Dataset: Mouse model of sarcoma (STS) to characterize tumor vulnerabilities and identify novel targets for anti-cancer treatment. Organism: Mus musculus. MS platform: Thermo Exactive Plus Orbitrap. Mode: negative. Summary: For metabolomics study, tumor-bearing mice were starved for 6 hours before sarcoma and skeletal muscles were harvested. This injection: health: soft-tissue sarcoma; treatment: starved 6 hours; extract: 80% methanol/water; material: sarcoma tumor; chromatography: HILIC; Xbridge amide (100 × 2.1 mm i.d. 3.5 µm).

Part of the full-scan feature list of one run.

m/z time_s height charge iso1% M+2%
92.928 153 5.8e5 - - -
89.024 154 1.3e8 1 3 -
124.991 155 2.7e6 - - -
747.521 159 9.6e5 1 44 11
241.012 160 2.1e7 1 8 33
142.999 160 1.1e7 1 6 1
208.986 160 4.7e6 1 6 33
173.009 160 3.6e6 1 6 -
205.035 160 3.6e6 1 7 -
885.554 160 3.3e6 1 49 21
99.009 160 9.1e5 - - -
883.539 160 8.9e5 1 45 -
129.019 160 8.8e5 1 5 -
71.014 160 8.8e5 - - -
112.988 160 7.9e5 1 2 -
117.056 160 7.0e5 - - -
137.987 160 6.5e5 - - -
111.009 160 6.1e5 1 7 -
117.019 160 6.0e5 - - -
145.014 160 4.6e5 - - -
223.997 160 4.4e5 - - -
124.988 160 4.3e5 - - -
89.024 161 1.9e8 - - -
255.233 161 1.2e6 1 15 -
281.249 161 1.1e6 1 22 -
279.233 161 7.9e5 - - -
134.074 161 6.2e5 1 4 29
496.297 161 5.7e5 1 26 56
253.217 161 5.4e5 - - -
470.281 161 5.0e5 1 22 63
460.320 161 4.8e5 1 19 21
834.532 161 4.3e5 1 76 27
263.041 161 4.1e5 - - -
192.067 161 4.0e5 1 13 -
121.041 163 1.5e6 1 7 -
92.928 165 6.7e5 - - -
94.925 165 4.5e5 - - -
524.278 168 9.9e5 1 33 -
221.012 168 5.5e5 1 6 -
283.082 168 5.3e5 1 13 -
89.024 170 2.2e8 - - -
462.299 171 1.0e6 1 22 -
554.303 171 8.9e5 1 31 28
599.320 171 4.3e5 1 27 6
111.020 172 7.2e5 - - -
464.315 172 6.0e5 1 33 -
145.051 172 4.2e5 - - -
436.284 173 1.7e6 1 23 4
558.334 174 3.4e6 1 27 32
582.378 174 2.3e6 1 32 7
556.318 174 7.5e5 1 33 25
580.363 174 5.5e5 1 28 -
228.993 176 8.9e5 1 6 -
89.015 176 6.3e5 - - -
578.347 176 4.6e5 1 35 -
111.020 177 4.9e6 1 4 1
530.301 177 2.7e6 1 30 30
89.051 177 4.3e5 - - -
277.060 177 4.2e5 1 13 35
87.009 179 8.9e5 - - -
554.347 180 4.4e6 1 30 6
88.997 180 4.5e5 - - -
89.018 180 4.0e5 - - -
584.357 181 4.2e6 1 30 7
612.390 181 7.2e5 1 33 -
480.310 183 2.0e6 1 25 5
145.051 183 6.8e5 1 5 -
478.294 183 5.2e5 1 29 -
89.024 184 4.2e8 1 3 1
71.014 184 7.4e5 1 6 -
103.040 187 2.8e6 - - -
452.278 187 1.7e6 1 20 -
119.035 191 9.3e5 - - -
89.052 191 5.8e5 - - -
201.038 192 2.2e6 1 7 -
89.034 192 6.3e5 - - -
221.012 192 4.1e5 - - -
73.029 194 6.8e5 - - -
89.015 195 4.9e5 - - -
226.996 196 3.3e6 1 7 32
160.062 196 6.8e5 - - -
152.996 196 5.6e5 - - -
89.024 198 4.2e8 1 4 -
119.035 198 1.9e6 1 5 -
87.009 198 1.3e6 1 4 18
71.014 198 9.2e5 - - -
89.029 200 7.9e5 - - -
89.015 200 6.3e5 - - -
117.019 202 2.5e7 1 5 -
103.040 202 2.9e6 1 5 -
73.029 202 2.7e6 - - -
142.999 203 3.0e6 1 6 -
173.009 203 2.0e6 1 7 -
281.051 203 1.4e6 - - -
263.041 203 7.1e5 1 11 -
309.047 203 4.0e5 - - -
73.029 205 2.2e6 - - -
89.028 205 2.1e6 - - -
187.042 207 9.5e5 1 6 -
112.988 207 4.1e5 1 6 -
